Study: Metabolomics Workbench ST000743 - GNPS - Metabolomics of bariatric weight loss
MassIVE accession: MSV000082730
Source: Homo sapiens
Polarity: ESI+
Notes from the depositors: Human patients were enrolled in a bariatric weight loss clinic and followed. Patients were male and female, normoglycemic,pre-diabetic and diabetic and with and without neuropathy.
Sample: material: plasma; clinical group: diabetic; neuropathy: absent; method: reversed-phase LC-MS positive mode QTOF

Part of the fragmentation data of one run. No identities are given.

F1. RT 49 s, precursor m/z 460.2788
strong (>30%): 443.2622 460.2835
medium (5-30%): 119.0856 415.2090
weak (<5%): 135.0801 171.1014 211.1292 215.1290 229.1442 257.1738 281.1380 297.2071 385.2222 443.2060

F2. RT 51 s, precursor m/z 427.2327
strong (>30%): 59.0634 410.3206
medium (5-30%): 119.0899 159.1373 160.1435 174.1571 177.1119 284.1807 363.3252 373.3181 374.2650 391.3235 391.3434 392.2888 409.3166 409.3388 410.2795 418.3083

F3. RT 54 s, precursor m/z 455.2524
strong (>30%): 455.2497
medium (5-30%): 59.0633
weak (<5%): 420.3221 438.3337 453.7147

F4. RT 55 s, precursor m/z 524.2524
strong (>30%): 451.1627
medium (5-30%): 331.1356 387.1940 395.1013 433.1566 507.2232 507.3695 524.2490
weak (<5%): 223.1719 249.1852 267.1956 275.0659 339.0332 377.0935 453.3365 471.3451 489.3483 489.3676

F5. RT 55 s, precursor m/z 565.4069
strong (>30%): 565.4097
medium (5-30%): 509.2198 556.8938
weak (<5%): 59.0521 59.0632 89.0619 101.0974 133.0843 145.1235 147.1004 159.1392 189.1504 203.1626 249.1749 470.3264 505.3122 505.3316 530.3408

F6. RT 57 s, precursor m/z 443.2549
strong (>30%): 443.2558
medium (5-30%): 59.0638 389.3411 407.3480 425.3620
weak (<5%): 119.0885 171.0998 201.1079 229.1411 243.1604 257.1676 257.1841 305.2447 390.3018 398.2101 408.3506 426.3175 426.3643

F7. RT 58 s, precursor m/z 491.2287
strong (>30%): 491.2299
medium (5-30%): 59.0624 437.3422 455.3469 473.3607
weak (<5%): 277.2095 327.2336 341.2375 357.2866 359.2691 409.2044 413.3319 419.3325 427.3608 431.3451 438.3068 438.3481 445.3528

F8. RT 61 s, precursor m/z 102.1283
strong (>30%): 60.0474 102.1289
medium (5-30%): 60.0835
weak (<5%): 58.0696 61.0712 84.0828

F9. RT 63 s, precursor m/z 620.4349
strong (>30%): 499.3245 585.3990 620.4348
medium (5-30%): 315.2164 329.2320 343.2498 527.3541 603.4053
weak (<5%): 157.0842 171.0987 229.1419 243.1583 257.1731 271.1898 357.2631 413.2538 441.2766

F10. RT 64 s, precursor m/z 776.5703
strong (>30%): 741.4771
medium (5-30%): 229.1444 315.2148 427.2687 485.3069 513.3393 571.3779 683.4326 759.4885
weak (<5%): 171.1004 257.1767 343.2482 399.2336 409.2609 655.4033

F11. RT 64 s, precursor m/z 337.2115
strong (>30%): 59.0626 337.2113
medium (5-30%): 133.0638 159.1158 279.1024
weak (<5%): 59.0883 105.0693 119.0885 143.0819 144.0925 145.0628 187.1025 187.1091 187.1158 319.1648 319.1900 319.2278 319.2487

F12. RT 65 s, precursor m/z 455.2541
strong (>30%): 59.0628 455.2551
medium (5-30%): 446.8243
weak (<5%): 147.1021 159.1367 223.1649 384.3361 401.3360 402.3070 419.3493 420.3145 420.3566 437.3088 437.3594 438.2720 438.3254 438.3505 453.7222

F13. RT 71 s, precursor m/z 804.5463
strong (>30%): 769.5062 804.5455
medium (5-30%): 427.2641 513.3389 683.4324 787.5106
weak (<5%): 171.1019 257.1734 343.2463 599.4144 711.4677 767.0325

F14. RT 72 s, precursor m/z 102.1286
strong (>30%): 60.0475 102.1289
medium (5-30%): 60.0828
weak (<5%): 53.0078 57.0709 58.0670 61.0761 74.0977 84.0820

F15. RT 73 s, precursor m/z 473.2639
strong (>30%): 473.2638
medium (5-30%): 59.0630
weak (<5%): 119.0864 392.3579 396.3534 402.3433 420.3678 427.3619 437.3369 455.3569 456.2431 456.3768 471.7544

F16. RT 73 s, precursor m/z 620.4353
strong (>30%): 585.4000 620.4363
medium (5-30%): 315.2195 329.2321 499.3253 527.3571 603.4105
weak (<5%): 171.1002 229.1445 243.1606 257.1720 271.1935 343.2478 357.2653 413.2480 441.2822 558.2859 618.4619

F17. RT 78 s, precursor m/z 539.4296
strong (>30%): 504.4140 521.4193 539.4270
medium (5-30%): 361.2740 391.3544 407.3073 423.3874 467.3909 468.3868 485.3959 486.4072 502.3155 503.3966 503.4211 522.4062 522.4254
weak (<5%): 355.2898 375.2974

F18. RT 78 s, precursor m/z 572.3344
strong (>30%): 184.0722 572.3314
weak (<5%): 88.1130 102.1277 124.9994 179.1412 239.1641 277.2179 281.2073 295.2273 519.4162 537.4136 555.3573 555.3994 555.4206 555.4510 570.5505

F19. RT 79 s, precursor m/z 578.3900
strong (>30%): 520.3391
medium (5-30%): 184.0735 502.3306 578.3895
weak (<5%): 104.1074 451.1678 543.3526 561.2739

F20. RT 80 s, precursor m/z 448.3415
strong (>30%): 431.1716 448.3388
medium (5-30%): 223.0546 375.1169
weak (<5%): 85.0304 199.1715 215.1420 243.0179 271.2103 279.1171 297.1206 319.0506 335.1684 335.1865 413.2930 413.3166 430.3308 431.3140

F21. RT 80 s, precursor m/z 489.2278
strong (>30%): 472.2991 489.2265
medium (5-30%): 59.0639
weak (<5%): 119.0873 216.1315 257.1779 258.1756 344.2565 368.2135 386.2229 396.2495 415.2018 416.2166 454.3760 471.2960 471.3526

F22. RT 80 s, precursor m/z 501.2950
strong (>30%): 501.2949
medium (5-30%): 59.0634
weak (<5%): 119.0894 241.1518 338.2755 353.2852 364.2564 405.3163 441.2219 458.2085 458.2329 458.2496 465.3558 466.3504 483.3912 484.2911 484.3529 485.3142

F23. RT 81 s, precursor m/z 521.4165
strong (>30%): 184.0738 503.3331
medium (5-30%): 104.1081 105.1115 125.0007 185.0765 519.6877
weak (<5%): 86.0976 258.1119 338.2784 444.2619

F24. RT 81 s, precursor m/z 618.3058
strong (>30%): 618.3063
medium (5-30%): 514.3508 558.2880 583.4081 600.4150
weak (<5%): 104.1089 162.9486 257.1797 319.1966 344.2526 443.1785 455.1877 499.2063 499.2239 502.2512 502.2832 542.3263 601.4233

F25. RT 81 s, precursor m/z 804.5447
strong (>30%): 769.5099 804.5530
medium (5-30%): 513.3439 683.4355 787.5163
weak (<5%): 171.1010 257.1759 315.2168 343.2468 427.2704 599.4145 711.4620

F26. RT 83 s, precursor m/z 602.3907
strong (>30%): 544.3375
medium (5-30%): 184.0729 602.3896
weak (<5%): 104.1072 483.2439 526.3223 542.3163

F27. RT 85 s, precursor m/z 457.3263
strong (>30%): 457.3254
medium (5-30%): 59.0629 403.3554 421.3651 439.3387 439.3869 440.3493
weak (<5%): 123.0755 149.1345 159.1138 185.1360 236.2107 257.1798 305.2847 386.3304 399.3521 422.3367 423.2581

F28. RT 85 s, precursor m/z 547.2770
strong (>30%): 184.0731 530.3756 547.2780
medium (5-30%): 59.0633 104.1088 119.0871 185.0775 404.2384 487.2628 529.3459
weak (<5%): 125.0012 291.2352 403.2285 511.3244 512.4133 529.4214 530.3408

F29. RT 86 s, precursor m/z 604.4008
strong (>30%): 546.3549
medium (5-30%): 184.0745 528.3451 551.4190 569.4037 587.4244
weak (<5%): 59.0643 255.1655 441.3202 441.3330 485.2615 501.1972 544.2906 546.2638 569.3591 586.4049 587.3504 587.4690

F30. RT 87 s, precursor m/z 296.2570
strong (>30%): 149.0236
medium (5-30%): 205.0868 279.1596
weak (<5%): 121.0292

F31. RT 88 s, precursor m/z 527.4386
strong (>30%): 527.4395
medium (5-30%): 59.0628
weak (<5%): 219.1794 386.2794 426.1603 474.3620 492.3593 509.3159 510.1158 510.3914 525.7778

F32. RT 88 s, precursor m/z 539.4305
strong (>30%): 503.4077 521.4180 539.4270
medium (5-30%): 379.2762 391.3564 405.3786 467.3887 485.3997 486.4000 504.4131 522.4229
weak (<5%): 223.1673 343.2622 345.2816 375.3614 393.3780 407.3170 457.4056

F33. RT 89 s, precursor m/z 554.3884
strong (>30%): 496.3399
medium (5-30%): 184.0733 519.4040 537.4116 554.3932
weak (<5%): 104.1054 478.3275 483.3802 501.3898

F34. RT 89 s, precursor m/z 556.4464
strong (>30%): 371.2272 521.4200 539.4291 556.4423
medium (5-30%): 133.0851 391.3565 503.4082
weak (<5%): 89.0600 177.1116 223.1707 327.2008 343.2643 375.3615 379.2832 405.3739 467.3882 485.3974 498.3487

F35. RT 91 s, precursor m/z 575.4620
strong (>30%): 575.4646
medium (5-30%): 149.0231 205.0842 279.1601 280.1638 557.4584
weak (<5%): 59.0643 150.0301 184.0707 206.0924 279.2322 461.3700 521.4398 539.4506 540.4017 557.3634 558.3287 558.3763

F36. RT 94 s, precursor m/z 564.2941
strong (>30%): 547.2748 564.2993
medium (5-30%): 119.0853 133.0630 251.1998 279.1201 413.1900 493.3915 511.4021 529.3676 529.4354 534.2891 547.4352 547.4542 555.9078
weak (<5%): 433.3324 529.4029 547.3708

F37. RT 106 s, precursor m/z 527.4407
strong (>30%): 527.4412
medium (5-30%): 59.0636
weak (<5%): 339.2856 394.3307 467.2915 468.2836 486.2821 491.3020 491.3981 492.3702 492.4172 509.2841 509.3621 509.4052 510.3581 510.3882 510.4186 510.4314

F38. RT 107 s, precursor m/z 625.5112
strong (>30%): 625.5098
medium (5-30%): 59.0632 590.4515 608.4628
weak (<5%): 104.1097 295.2164 487.3299 523.3547 524.3618 554.4496 565.2959 565.3541 572.4270 572.4623 589.4442 607.4551 607.4772 623.5076

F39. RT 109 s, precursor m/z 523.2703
strong (>30%): 184.0734 505.3484
medium (5-30%): 104.1077 105.1112 125.0004 185.0765 340.2942 523.2628
weak (<5%): 59.0631 86.0977 446.2722 505.4209 521.6974

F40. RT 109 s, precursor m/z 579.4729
strong (>30%): 301.1411
medium (5-30%): 59.0637 355.2144 561.4859
weak (<5%): 321.2162 419.3529 519.2483 519.2892 519.3428 543.4055 543.4431 549.1393 549.1711 561.3314 561.3766 561.4059 577.6432

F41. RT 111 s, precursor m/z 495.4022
strong (>30%): 477.3929 495.4006
medium (5-30%): 317.2467 417.3817 441.3690 459.3899
weak (<5%): 135.1152 145.1043 147.1200 315.2707 333.2792 357.2793 393.3621 393.3864 423.3551 431.3836 431.4082 435.1656

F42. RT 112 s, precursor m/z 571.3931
strong (>30%): 59.0631 371.2278 372.2322
medium (5-30%): 89.0612 133.0861 134.0902 177.1117 178.1172 327.2001 513.3625 554.4315
weak (<5%): 221.1408 265.1670 283.1750 284.1765 328.2050 569.6392 569.6587

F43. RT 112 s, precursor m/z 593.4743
strong (>30%): 557.4589 575.4636 593.4717
medium (5-30%): 279.2321 435.3486 461.3582 533.3471 539.4351 558.4598 576.4768
weak (<5%): 265.2174 277.2178 280.2385 389.3415 403.3580 425.3343 521.4336 540.4457

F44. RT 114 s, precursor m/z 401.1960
strong (>30%): 401.1974
medium (5-30%): 319.1846 319.2018 341.1832
weak (<5%): 59.0616 85.0285 88.1136 123.1191 135.1149 147.1157 233.1820 261.1518 281.1830 303.2174 306.2936 341.1046 352.2921

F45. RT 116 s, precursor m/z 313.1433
strong (>30%): 91.0549 149.0239 205.0875 313.1472
medium (5-30%): 220.1211 295.2233
weak (<5%): 59.0673 65.0396 109.1049 139.1082 161.1296 170.0774 189.1665 225.1213 235.1418 235.1574 240.1542 295.2379

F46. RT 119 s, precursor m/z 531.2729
strong (>30%): 119.0862 514.3448 531.2725
medium (5-30%): 133.0649 397.1993 411.1833 428.2737
weak (<5%): 171.1008 235.1513 243.0989 257.1773 258.1755 263.1286 307.1184 410.2523 427.2692 513.3368 513.3619

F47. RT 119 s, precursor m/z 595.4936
strong (>30%): 559.4687 560.4717 577.4805 595.4857
medium (5-30%): 279.2325 317.1112 404.3510 405.3652 419.3683 435.3344 447.3827 449.3702 510.3401 510.3690 542.4680 578.4824
weak (<5%): 541.4443 541.4606

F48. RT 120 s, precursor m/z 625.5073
strong (>30%): 625.5113
medium (5-30%): 59.0629 510.3522 590.4719
weak (<5%): 295.2244 470.3506 554.4162 567.4865 572.4597 584.3609 589.4385 589.4557 590.4311 590.4525 608.4330 608.4646 608.4980 623.5018

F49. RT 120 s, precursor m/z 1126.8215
strong (>30%): 532.3362 1126.8192
medium (5-30%): 533.3389
weak (<5%): 473.2613 534.3459

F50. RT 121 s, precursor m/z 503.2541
strong (>30%): 313.1236 447.1898 503.2554
medium (5-30%): 171.1180 227.0484 283.1129 443.3764 444.2484 467.3930 485.3988 486.3561

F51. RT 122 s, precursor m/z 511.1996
strong (>30%): 184.0736 493.3466
medium (5-30%): 104.1079 105.1112 125.0004 185.0764 328.2942 455.1352 511.1967
weak (<5%): 86.0976 166.0626 258.1103 327.2923 434.2793 492.3447

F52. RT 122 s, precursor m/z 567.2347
strong (>30%): 567.2389
medium (5-30%): 59.0632 532.4380 549.4527 550.4570
weak (<5%): 319.1858 407.3133 489.3398 496.3836 507.2635 507.3214 509.3759 514.4161 526.2352 531.4343 531.4589 532.4590 549.4336

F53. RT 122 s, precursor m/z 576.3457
strong (>30%): 88.1132 531.2728
medium (5-30%): 119.0852 133.0652 263.1277 307.1195 397.2047 411.1767 433.1508 558.4570 574.4841
weak (<5%): 235.1478 462.3748

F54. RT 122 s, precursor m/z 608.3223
strong (>30%): 573.4512 591.4589 608.3206
medium (5-30%): 279.2326 492.2758 548.3041 555.4389
weak (<5%): 104.1080 277.2140 295.2314 401.3441 433.2057 445.1928 449.3295 461.3706 537.4175 537.4426 590.4528

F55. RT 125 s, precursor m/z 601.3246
strong (>30%): 601.3226
medium (5-30%): 71.0622
weak (<5%): 531.2826 533.2812 565.3675 583.3676 583.4832

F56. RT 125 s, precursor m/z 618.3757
strong (>30%): 618.3763
medium (5-30%): 88.1133
weak (<5%): 119.0857 531.2729 600.4637 616.3981

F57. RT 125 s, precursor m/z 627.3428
strong (>30%): 627.3433
medium (5-30%): 59.0624 97.0770 139.1240 592.4617 610.4648
weak (<5%): 294.2195 295.2209 296.2265 313.2444 556.4298 567.2787 569.2705 595.4580 610.2465 610.2664 610.4924 625.5341

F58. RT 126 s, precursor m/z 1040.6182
strong (>30%): 510.3549
medium (5-30%): 1040.6289
weak (<5%): 184.0734 492.3441 508.3757 509.3818 533.2830 553.2541

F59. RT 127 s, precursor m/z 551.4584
strong (>30%): 534.2805
medium (5-30%): 119.0863 120.0895 383.1876 491.2224 534.1961 551.4525
weak (<5%): 121.0936 133.0667 134.0665 232.1817 264.1300 265.1324 382.1850 399.2065 400.2093 414.1896 533.4518

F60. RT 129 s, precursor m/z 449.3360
strong (>30%): 59.0640 403.3604 431.3523
medium (5-30%): 277.2083 301.1946 315.2652 319.2671 333.2732 337.0167 375.2897 389.3396 395.3130 413.3374 413.3621
weak (<5%): 69.0761 199.1504 203.1821 209.1543

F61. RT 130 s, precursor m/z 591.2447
strong (>30%): 59.0631 339.2496 573.4531
medium (5-30%): 60.0656 102.1274 279.2283 311.2228 337.2363 419.3518 449.3155 531.1617 532.2766 555.4366 556.4407 574.4502 589.5955
weak (<5%): 398.2042 573.4072

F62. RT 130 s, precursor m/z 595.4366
strong (>30%): 559.4709 577.4790 595.4335
medium (5-30%): 405.3701 560.4775 578.4877
weak (<5%): 279.2330 316.2005 317.1177 391.3630 429.3712 435.3423 447.3759 463.3763 523.4470 524.4528 541.4590 542.4628

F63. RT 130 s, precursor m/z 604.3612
strong (>30%): 604.3621
medium (5-30%): 74.0987 569.4115 587.3982 587.4315
weak (<5%): 171.1001 177.1144 279.2296 313.2366 441.3165 487.2720 524.4539 531.2794 546.3475 546.3677 569.4651 587.4869 602.4208

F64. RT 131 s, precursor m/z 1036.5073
strong (>30%): 531.2728 548.2957 1036.5015
medium (5-30%): 397.2025
weak (<5%): 119.0868 307.1134 411.1744 411.1898 489.2110 489.2411 506.3761 529.5681 547.2666 554.2466 554.2749 562.3053 976.4550 1006.6251

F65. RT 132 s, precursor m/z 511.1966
strong (>30%): 511.1977
medium (5-30%): 184.0725 455.1328 493.3477
weak (<5%): 104.1070 105.1126 125.0009 185.0748 251.1978 258.1103 325.2199 415.2644 433.3673 458.3733 476.2144 476.3846 494.2514 494.4102

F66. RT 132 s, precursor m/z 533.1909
strong (>30%): 382.1826 533.1935
medium (5-30%): 161.0966 231.1734
weak (<5%): 119.0860 120.0897 133.0647 175.1126 237.1645 474.2702 515.4338

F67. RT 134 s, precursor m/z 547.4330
strong (>30%): 488.2829 547.4286
medium (5-30%): 59.0633 146.9822 341.3064 342.3088 433.3322 487.2885 511.4192 529.4244
weak (<5%): 86.0974 104.1072 397.2997 415.3369 530.3696 530.4203 545.6270

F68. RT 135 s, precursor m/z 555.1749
strong (>30%): 555.1740
medium (5-30%): 404.1654
weak (<5%): 497.3399 519.4208 537.3555 537.4285 538.4149

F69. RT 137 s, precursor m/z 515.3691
strong (>30%): 515.3685
medium (5-30%): 247.1650 265.1778 273.1825
weak (<5%): 291.1978 293.2215 411.1738 434.3972 434.4218 444.4043 461.3850 462.4044 479.4124 480.3554 480.4116 497.4143 498.4297 513.7210

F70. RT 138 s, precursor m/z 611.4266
strong (>30%): 576.4704 594.4805 611.4213
medium (5-30%): 279.2308 280.2330 295.1971 404.3617 524.3738 551.4327 558.4604
weak (<5%): 277.2234 278.2199 295.2279 298.2467 390.3496 540.4600 575.4567 593.4726

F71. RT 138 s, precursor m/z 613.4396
strong (>30%): 560.4746 578.4853 596.4954 613.4398
medium (5-30%): 279.2307 280.2358 392.3612 406.3755 436.3514
weak (<5%): 297.2399 298.2440 315.2526 316.2557 391.3572 435.3468 464.3799 542.4611 577.4798

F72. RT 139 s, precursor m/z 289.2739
strong (>30%): 89.0610 107.0721 254.2151 272.2383
medium (5-30%): 98.0739 217.1875 271.2471

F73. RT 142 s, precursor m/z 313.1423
strong (>30%): 91.0549 149.0223 205.0828 313.1413
medium (5-30%): 121.0299 277.2110 295.1893 295.2340 296.2123
weak (<5%): 59.0628 88.1147 220.1178 239.0771 263.2272 281.2412 281.2602 295.2924 299.2553

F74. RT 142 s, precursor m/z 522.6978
strong (>30%): 184.0745 468.3949 504.4192 505.4320
medium (5-30%): 104.1095 132.1351 279.1586 279.2423 287.2018 357.3060 486.4097 487.3868 487.4147 491.7965 504.3289 504.3628 505.4128 506.3571
